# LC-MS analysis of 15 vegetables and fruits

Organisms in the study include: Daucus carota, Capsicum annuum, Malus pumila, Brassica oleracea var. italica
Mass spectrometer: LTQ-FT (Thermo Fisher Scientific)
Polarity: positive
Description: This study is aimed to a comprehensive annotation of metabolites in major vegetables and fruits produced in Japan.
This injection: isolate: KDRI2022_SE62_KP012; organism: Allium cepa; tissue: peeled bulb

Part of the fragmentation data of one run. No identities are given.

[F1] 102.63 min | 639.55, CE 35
[
mass=308.32;height=901
mass=309.43;height=323
mass=356.35;height=54
mass=389.22;height=90
mass=611.57;height=53
mass=620.64;height=786
mass=621.58;height=1000
]

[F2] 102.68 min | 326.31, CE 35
[
mass=247.24;height=133
mass=265.21;height=51
mass=308.35;height=535
mass=309.36;height=1000
]

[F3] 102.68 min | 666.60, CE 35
[
mass=221.93;height=69
mass=308.36;height=138
mass=309.37;height=75
mass=335.24;height=71
mass=367.41;height=63
mass=389.31;height=93
mass=417.49;height=63
mass=495.16;height=68
mass=600.54;height=129
mass=607.36;height=147
mass=618.28;height=65
mass=636.44;height=142
mass=648.67;height=403
mass=649.69;height=1000
]

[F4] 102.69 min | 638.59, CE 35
[
mass=308.31;height=696
mass=356.41;height=38
mass=620.62;height=1000
]

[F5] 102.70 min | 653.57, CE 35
[
mass=190.92;height=102
mass=201.01;height=204
mass=229.11;height=111
mass=333.20;height=108
mass=355.16;height=176
mass=369.24;height=193
mass=383.22;height=1000
mass=389.18;height=214
mass=401.03;height=219
mass=406.99;height=129
mass=603.43;height=105
mass=604.46;height=109
mass=634.59;height=256
mass=635.48;height=413
]

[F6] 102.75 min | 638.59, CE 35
[
mass=308.30;height=685
mass=356.34;height=35
mass=620.67;height=1000
]

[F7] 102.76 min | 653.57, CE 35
[
mass=201.01;height=184
mass=215.04;height=101
mass=218.91;height=151
mass=313.10;height=103
mass=323.25;height=90
mass=333.25;height=118
mass=355.28;height=170
mass=368.99;height=90
mass=383.29;height=1000
mass=389.25;height=154
mass=401.28;height=280
mass=604.26;height=92
mass=634.85;height=239
mass=635.61;height=245
]

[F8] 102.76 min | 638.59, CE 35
[
mass=308.32;height=717
mass=309.32;height=314
mass=356.41;height=34
mass=620.66;height=544
mass=621.61;height=1000
]

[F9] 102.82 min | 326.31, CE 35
[
mass=247.37;height=88
mass=248.33;height=137
mass=266.20;height=63
mass=308.31;height=225
mass=309.31;height=979
mass=310.36;height=1000
]

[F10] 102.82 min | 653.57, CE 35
[
mass=201.04;height=309
mass=215.11;height=201
mass=218.95;height=157
mass=327.19;height=139
mass=341.27;height=194
mass=369.21;height=202
mass=383.34;height=1000
mass=388.99;height=132
mass=401.20;height=459
mass=406.87;height=163
mass=586.53;height=145
mass=604.59;height=155
mass=634.65;height=145
mass=635.60;height=512
]

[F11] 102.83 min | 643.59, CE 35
[
mass=301.04;height=72
mass=308.35;height=66
mass=309.36;height=43
mass=327.25;height=98
mass=335.37;height=1000
mass=336.51;height=231
mass=525.05;height=38
mass=527.22;height=39
mass=580.26;height=52
mass=585.54;height=60
mass=594.20;height=64
mass=611.78;height=53
mass=625.64;height=110
mass=626.52;height=39
]

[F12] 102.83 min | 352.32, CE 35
[
mass=317.27;height=69
mass=335.27;height=1000
]

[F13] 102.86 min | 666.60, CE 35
[
mass=308.44;height=226
mass=335.45;height=47
mass=355.09;height=44
mass=585.33;height=62
mass=599.13;height=119
mass=603.46;height=107
mass=616.64;height=46
mass=617.35;height=307
mass=631.15;height=42
mass=634.56;height=180
mass=635.47;height=127
mass=647.64;height=840
mass=648.60;height=1000
mass=649.37;height=50
]

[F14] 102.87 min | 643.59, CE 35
[
mass=203.03;height=57
mass=301.17;height=78
mass=308.24;height=64
mass=309.37;height=57
mass=327.26;height=83
mass=335.38;height=1000
mass=336.46;height=346
mass=337.27;height=60
mass=573.06;height=179
mass=585.51;height=97
mass=612.25;height=60
mass=625.23;height=236
mass=626.02;height=103
mass=643.83;height=60
]

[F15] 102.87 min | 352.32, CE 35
[
mass=317.26;height=81
mass=334.59;height=106
mass=335.30;height=1000
]

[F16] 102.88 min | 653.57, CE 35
[
mass=201.03;height=193
mass=204.81;height=139
mass=229.11;height=142
mass=333.32;height=179
mass=355.13;height=353
mass=370.44;height=130
mass=383.29;height=1000
mass=384.34;height=481
mass=389.20;height=180
mass=401.06;height=264
mass=587.25;height=195
mass=605.67;height=137
mass=635.62;height=156
mass=636.57;height=217
]

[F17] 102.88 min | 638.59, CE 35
[
mass=308.32;height=662
mass=309.39;height=349
mass=620.80;height=385
mass=621.67;height=1000
]

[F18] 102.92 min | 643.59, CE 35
[
mass=301.17;height=54
mass=308.48;height=88
mass=335.34;height=1000
mass=336.40;height=254
mass=371.68;height=31
mass=576.30;height=40
mass=585.57;height=54
mass=625.53;height=126
mass=643.57;height=62
]

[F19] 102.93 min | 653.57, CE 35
[
mass=201.01;height=349
mass=229.09;height=111
mass=333.17;height=139
mass=355.29;height=301
mass=369.33;height=165
mass=371.26;height=136
mass=383.24;height=1000
mass=384.33;height=391
mass=401.25;height=308
mass=402.23;height=128
mass=587.44;height=146
mass=604.74;height=137
mass=605.43;height=156
mass=636.28;height=297
]

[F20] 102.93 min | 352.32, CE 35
[
mass=317.31;height=71
mass=334.58;height=123
mass=335.29;height=1000
]

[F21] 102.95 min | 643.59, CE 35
[
mass=308.29;height=150
mass=310.31;height=130
mass=335.41;height=914
mass=336.44;height=1000
mass=337.63;height=229
mass=372.86;height=111
mass=391.24;height=107
mass=443.51;height=99
mass=531.28;height=97
mass=535.20;height=104
mass=559.39;height=97
mass=577.33;height=362
mass=594.99;height=125
mass=626.50;height=281
]

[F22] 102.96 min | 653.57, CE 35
[
mass=200.95;height=360
mass=215.10;height=190
mass=341.20;height=251
mass=355.02;height=637
mass=370.68;height=172
mass=371.34;height=232
mass=383.27;height=1000
mass=384.39;height=486
mass=389.25;height=203
mass=401.14;height=415
mass=587.49;height=282
mass=605.25;height=417
mass=623.25;height=347
mass=636.55;height=624
]

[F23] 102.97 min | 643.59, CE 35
[
mass=301.25;height=164
mass=335.37;height=864
mass=336.49;height=1000
mass=337.40;height=210
mass=447.00;height=121
mass=481.47;height=113
mass=501.18;height=107
mass=529.26;height=146
mass=577.22;height=490
mass=579.20;height=127
mass=585.72;height=203
mass=613.17;height=151
mass=626.40;height=455
mass=627.47;height=208
]

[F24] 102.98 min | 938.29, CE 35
[
mass=281.05;height=292
mass=325.04;height=464
mass=355.06;height=349
mass=416.97;height=275
mass=418.15;height=369
mass=431.11;height=1000
mass=435.92;height=302
mass=444.84;height=418
mass=625.09;height=428
mass=669.67;height=253
mass=685.67;height=349
mass=742.71;height=241
mass=879.49;height=248
mass=893.35;height=307
]

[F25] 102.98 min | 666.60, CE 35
[
mass=333.27;height=174
mass=354.98;height=1000
mass=414.43;height=169
mass=577.46;height=312
mass=583.37;height=269
mass=587.11;height=173
mass=594.39;height=271
mass=600.98;height=255
mass=601.69;height=373
mass=619.38;height=689
mass=623.31;height=292
mass=632.70;height=207
mass=636.70;height=169
mass=650.72;height=592
]

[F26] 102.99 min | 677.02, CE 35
[
mass=435.29;height=254
mass=480.96;height=337
mass=487.31;height=209
mass=559.58;height=357
mass=573.40;height=228
mass=588.50;height=251
mass=590.88;height=227
mass=609.00;height=262
mass=614.59;height=222
mass=627.15;height=387
mass=631.39;height=212
mass=644.68;height=439
mass=645.40;height=545
mass=658.43;height=1000
]

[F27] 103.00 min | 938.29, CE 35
[
mass=281.10;height=228
mass=341.11;height=309
mass=370.73;height=196
mass=417.06;height=1000
mass=417.70;height=215
mass=429.18;height=778
mass=431.16;height=653
mass=445.10;height=171
mass=507.19;height=166
mass=623.13;height=215
mass=625.68;height=395
mass=694.85;height=195
mass=877.49;height=311
mass=883.77;height=176
]

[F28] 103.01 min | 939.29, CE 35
[
mass=325.08;height=739
mass=341.07;height=462
mass=354.96;height=521
mass=417.14;height=657
mass=418.20;height=416
mass=429.01;height=1000
mass=430.14;height=615
mass=626.54;height=470
mass=832.44;height=402
mass=848.96;height=383
mass=871.03;height=387
mass=888.93;height=546
mass=920.08;height=600
mass=921.70;height=543
]

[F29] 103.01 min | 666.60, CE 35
[
mass=253.12;height=232
mass=355.04;height=1000
mass=361.34;height=215
mass=573.36;height=272
mass=583.59;height=263
mass=600.86;height=271
mass=601.49;height=729
mass=619.39;height=869
mass=622.52;height=279
mass=623.38;height=253
mass=626.73;height=209
mass=636.88;height=769
mass=650.45;height=880
mass=651.47;height=268
]

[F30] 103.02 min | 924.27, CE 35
[
mass=481.08;height=512
mass=496.06;height=882
mass=550.98;height=458
mass=677.20;height=448
mass=707.74;height=511
mass=765.22;height=406
mass=777.67;height=465
mass=793.78;height=613
mass=803.83;height=1000
mass=808.96;height=489
mass=832.43;height=407
mass=856.54;height=880
mass=865.49;height=536
mass=905.68;height=525
]

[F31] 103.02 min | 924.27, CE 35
[
mass=379.51;height=477
mass=426.95;height=467
mass=433.41;height=440
mass=507.23;height=589
mass=569.61;height=411
mass=660.70;height=368
mass=719.84;height=420
mass=733.22;height=332
mass=864.75;height=564
mass=875.20;height=1000
mass=889.92;height=381
mass=893.64;height=502
mass=906.33;height=434
mass=907.60;height=762
]

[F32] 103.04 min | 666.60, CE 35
[
mass=327.22;height=143
mass=397.33;height=117
mass=451.27;height=164
mass=523.17;height=177
mass=579.26;height=189
mass=593.53;height=214
mass=600.10;height=303
mass=603.55;height=146
mass=610.08;height=109
mass=618.40;height=248
mass=636.27;height=158
mass=649.03;height=468
mass=649.70;height=1000
mass=650.53;height=132
]

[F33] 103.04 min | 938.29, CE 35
[
mass=341.05;height=273
mass=355.00;height=374
mass=370.89;height=287
mass=416.98;height=719
mass=418.26;height=229
mass=429.18;height=226
mass=431.10;height=295
mass=435.11;height=216
mass=444.78;height=252
mass=625.57;height=1000
mass=789.26;height=151
mass=863.94;height=304
mass=879.77;height=236
mass=919.59;height=314
]

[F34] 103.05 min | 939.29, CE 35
[
mass=341.06;height=284
mass=342.08;height=403
mass=371.13;height=186
mass=417.11;height=325
mass=418.18;height=444
mass=429.23;height=306
mass=430.04;height=370
mass=431.99;height=283
mass=445.16;height=212
mass=626.62;height=1000
mass=643.83;height=226
mass=654.80;height=194
mass=685.72;height=189
mass=889.60;height=477
]

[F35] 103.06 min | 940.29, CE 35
[
mass=356.07;height=760
mass=356.97;height=685
mass=370.93;height=1000
mass=418.15;height=696
mass=419.24;height=922
mass=429.05;height=922
mass=430.03;height=811
mass=430.98;height=717
mass=446.42;height=496
mass=626.16;height=753
mass=627.24;height=566
mass=735.30;height=422
mass=872.06;height=588
mass=885.71;height=726
]

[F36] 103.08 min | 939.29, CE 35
[
mass=355.02;height=266
mass=356.17;height=184
mass=371.02;height=248
mass=371.90;height=126
mass=417.47;height=121
mass=429.19;height=204
mass=430.35;height=169
mass=433.17;height=128
mass=625.36;height=323
mass=626.47;height=1000
mass=642.82;height=225
mass=644.07;height=271
mass=821.31;height=124
mass=920.79;height=475
]

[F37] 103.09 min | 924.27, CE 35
[
mass=439.24;height=548
mass=609.59;height=1000
mass=643.05;height=721
mass=663.72;height=837
mass=665.65;height=452
mass=667.42;height=549
mass=735.67;height=673
mass=773.59;height=842
mass=818.34;height=403
mass=863.01;height=984
mass=873.84;height=449
mass=874.76;height=551
mass=879.54;height=609
mass=889.92;height=658
]

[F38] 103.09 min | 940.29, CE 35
[
mass=341.01;height=470
mass=355.09;height=576
mass=371.84;height=521
mass=372.82;height=683
mass=419.31;height=354
mass=431.24;height=1000
mass=504.27;height=452
mass=625.33;height=794
mass=626.99;height=940
mass=634.79;height=421
mass=644.59;height=535
mass=657.46;height=437
mass=858.50;height=358
mass=940.69;height=419
]

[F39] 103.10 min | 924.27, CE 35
[
mass=356.25;height=525
mass=365.33;height=697
mass=445.00;height=728
mass=538.28;height=726
mass=692.50;height=503
mass=711.54;height=524
mass=768.48;height=531
mass=778.14;height=507
mass=821.56;height=686
mass=857.66;height=1000
mass=864.83;height=575
mass=875.42;height=650
mass=889.06;height=574
mass=906.13;height=775
]

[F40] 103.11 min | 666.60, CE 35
[
mass=253.42;height=208
mass=311.16;height=280
mass=451.21;height=206
mass=461.20;height=254
mass=479.51;height=200
mass=563.36;height=194
mass=567.39;height=204
mass=600.52;height=340
mass=604.50;height=196
mass=622.02;height=262
mass=633.32;height=206
mass=635.17;height=198
mass=649.10;height=1000
mass=649.77;height=516
]

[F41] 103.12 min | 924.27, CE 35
[
mass=574.27;height=1000
mass=633.44;height=811
mass=641.50;height=715
mass=660.71;height=624
mass=663.49;height=656
mass=749.27;height=876
mass=763.74;height=689
mass=785.56;height=814
mass=815.58;height=799
mass=821.74;height=935
mass=827.20;height=946
mass=890.49;height=918
mass=905.05;height=849
mass=905.81;height=841
]

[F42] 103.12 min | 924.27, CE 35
[
mass=326.96;height=291
mass=455.33;height=475
mass=525.49;height=310
mass=540.15;height=252
mass=667.39;height=288
mass=727.35;height=453
mass=765.77;height=291
mass=777.62;height=334
mass=781.44;height=308
mass=799.37;height=248
mass=802.96;height=415
mass=839.63;height=354
mass=863.83;height=479
mass=906.35;height=1000
]

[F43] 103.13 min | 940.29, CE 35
[
mass=282.92;height=291
mass=341.07;height=687
mass=355.03;height=1000
mass=356.01;height=297
mass=372.97;height=440
mass=417.07;height=379
mass=429.15;height=378
mass=430.18;height=678
mass=431.00;height=906
mass=626.75;height=605
mass=627.49;height=626
mass=875.76;height=346
mass=880.16;height=299
mass=940.63;height=327
]

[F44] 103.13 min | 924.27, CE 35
[
mass=479.19;height=593
mass=535.64;height=604
mass=585.41;height=599
mass=624.92;height=583
mass=644.97;height=407
mass=693.08;height=590
mass=734.94;height=408
mass=765.78;height=408
mass=808.87;height=442
mass=865.39;height=679
mass=873.05;height=569
mass=876.88;height=561
mass=907.95;height=1000
mass=908.61;height=442
]

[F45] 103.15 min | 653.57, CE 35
[
mass=187.14;height=110
mass=201.00;height=166
mass=215.06;height=163
mass=228.98;height=89
mass=355.22;height=152
mass=369.36;height=138
mass=383.33;height=1000
mass=389.23;height=188
mass=401.34;height=249
mass=406.78;height=85
mass=589.40;height=175
mass=604.30;height=121
mass=621.32;height=107
mass=635.38;height=366
]

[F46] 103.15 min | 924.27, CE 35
[
mass=415.21;height=289
mass=643.60;height=293
mass=684.11;height=537
mass=738.79;height=281
mass=745.20;height=557
mass=752.58;height=403
mass=829.65;height=308
mass=835.37;height=1000
mass=837.44;height=995
mass=858.53;height=891
mass=864.82;height=493
mass=876.39;height=334
mass=889.67;height=279
mass=907.64;height=718
]

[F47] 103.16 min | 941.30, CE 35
[
mass=281.09;height=515
mass=341.99;height=711
mass=356.06;height=409
mass=373.03;height=368
mass=429.15;height=760
mass=430.77;height=335
mass=432.18;height=864
mass=549.00;height=391
mass=573.85;height=343
mass=598.90;height=484
mass=629.55;height=372
mass=813.95;height=420
mass=866.61;height=1000
mass=941.70;height=741
]

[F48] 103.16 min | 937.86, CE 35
[
mass=373.19;height=53
mass=417.00;height=116
mass=429.47;height=45
mass=431.15;height=70
mass=435.36;height=46
mass=605.94;height=68
mass=625.50;height=1000
mass=637.46;height=39
mass=642.72;height=489
mass=665.84;height=80
mass=747.76;height=108
mass=863.87;height=118
mass=877.48;height=114
mass=937.90;height=139
]

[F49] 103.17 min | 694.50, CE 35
[
mass=607.46;height=36
mass=662.81;height=109
mass=663.42;height=1000
]

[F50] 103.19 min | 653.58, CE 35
[
mass=186.99;height=136
mass=201.05;height=241
mass=215.04;height=144
mass=233.11;height=136
mass=333.25;height=177
mass=355.14;height=208
mass=369.32;height=185
mass=383.30;height=1000
mass=389.19;height=178
mass=401.28;height=191
mass=603.20;height=237
mass=621.33;height=122
mass=634.80;height=141
mass=635.59;height=347
]

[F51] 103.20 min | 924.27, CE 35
[
mass=461.40;height=725
mass=524.34;height=1000
mass=549.30;height=604
mass=564.74;height=458
mass=611.64;height=651
mass=631.18;height=756
mass=643.32;height=375
mass=702.49;height=477
mass=735.10;height=460
mass=795.96;height=349
mass=837.60;height=482
mass=867.92;height=448
mass=879.71;height=379
mass=908.36;height=662
]

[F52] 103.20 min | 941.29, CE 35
[
mass=333.26;height=430
mass=340.67;height=441
mass=342.09;height=744
mass=372.93;height=661
mass=429.12;height=623
mass=431.02;height=752
mass=443.18;height=488
mass=518.76;height=789
mass=522.23;height=586
mass=545.47;height=871
mass=825.62;height=576
mass=905.62;height=570
mass=906.76;height=431
mass=922.05;height=1000
]

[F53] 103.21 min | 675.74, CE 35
[
mass=303.97;height=108
mass=311.30;height=112
mass=482.15;height=116
mass=543.56;height=110
mass=573.31;height=169
mass=575.28;height=118
mass=585.34;height=167
mass=586.75;height=101
mass=602.41;height=105
mass=615.76;height=133
mass=626.52;height=158
mass=639.47;height=197
mass=643.39;height=108
mass=657.40;height=1000
]

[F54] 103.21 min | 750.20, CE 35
[
mass=453.94;height=247
mass=659.10;height=244
mass=663.48;height=243
mass=675.53;height=315
mass=681.47;height=223
mass=682.49;height=391
mass=683.34;height=239
mass=689.20;height=450
mass=700.41;height=705
mass=703.55;height=223
mass=714.66;height=297
mass=718.19;height=503
mass=731.27;height=1000
mass=731.98;height=376
]

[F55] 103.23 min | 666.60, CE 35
[
mass=281.53;height=116
mass=295.01;height=201
mass=517.30;height=152
mass=562.96;height=115
mass=585.20;height=179
mass=599.29;height=434
mass=617.21;height=1000
mass=620.88;height=126
mass=630.46;height=169
mass=634.74;height=734
mass=635.67;height=296
mass=647.94;height=357
mass=648.60;height=631
mass=649.57;height=223
]

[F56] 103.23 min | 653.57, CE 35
[
mass=186.98;height=143
mass=201.01;height=318
mass=215.08;height=257
mass=243.12;height=187
mass=333.34;height=259
mass=355.25;height=263
mass=373.05;height=212
mass=383.17;height=1000
mass=389.39;height=354
mass=401.15;height=292
mass=603.32;height=379
mass=604.53;height=199
mass=621.65;height=147
mass=635.29;height=798
]

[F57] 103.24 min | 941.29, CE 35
[
mass=283.12;height=624
mass=342.00;height=891
mass=355.45;height=583
mass=419.09;height=962
mass=462.03;height=465
mass=501.18;height=716
mass=628.54;height=1000
mass=643.56;height=464
mass=682.19;height=711
mass=736.53;height=497
mass=799.49;height=936
mass=808.61;height=472
mass=855.03;height=566
mass=873.55;height=517
]

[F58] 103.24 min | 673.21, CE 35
[
mass=335.40;height=305
mass=349.29;height=219
mass=391.32;height=240
mass=459.24;height=1000
mass=485.29;height=289
mass=604.66;height=235
mass=605.51;height=246
mass=611.42;height=242
mass=615.47;height=417
mass=623.16;height=527
mass=626.44;height=336
mass=640.96;height=377
mass=654.33;height=540
mass=655.37;height=821
]

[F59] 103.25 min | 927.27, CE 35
[
mass=292.21;height=582
mass=452.15;height=751
mass=591.50;height=570
mass=643.48;height=436
mass=752.28;height=979
mass=791.36;height=438
mass=813.50;height=894
mass=815.93;height=979
mass=823.76;height=679
mass=838.35;height=514
mass=845.23;height=474
mass=859.23;height=469
mass=864.74;height=530
mass=927.42;height=1000
]

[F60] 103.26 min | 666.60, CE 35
[
mass=437.38;height=109
mass=462.96;height=138
mass=520.47;height=141
mass=577.35;height=144
mass=585.36;height=183
mass=589.56;height=164
mass=598.88;height=125
mass=599.59;height=240
mass=603.38;height=274
mass=606.42;height=113
mass=617.34;height=1000
mass=634.50;height=319
mass=635.60;height=557
mass=648.61;height=562
]
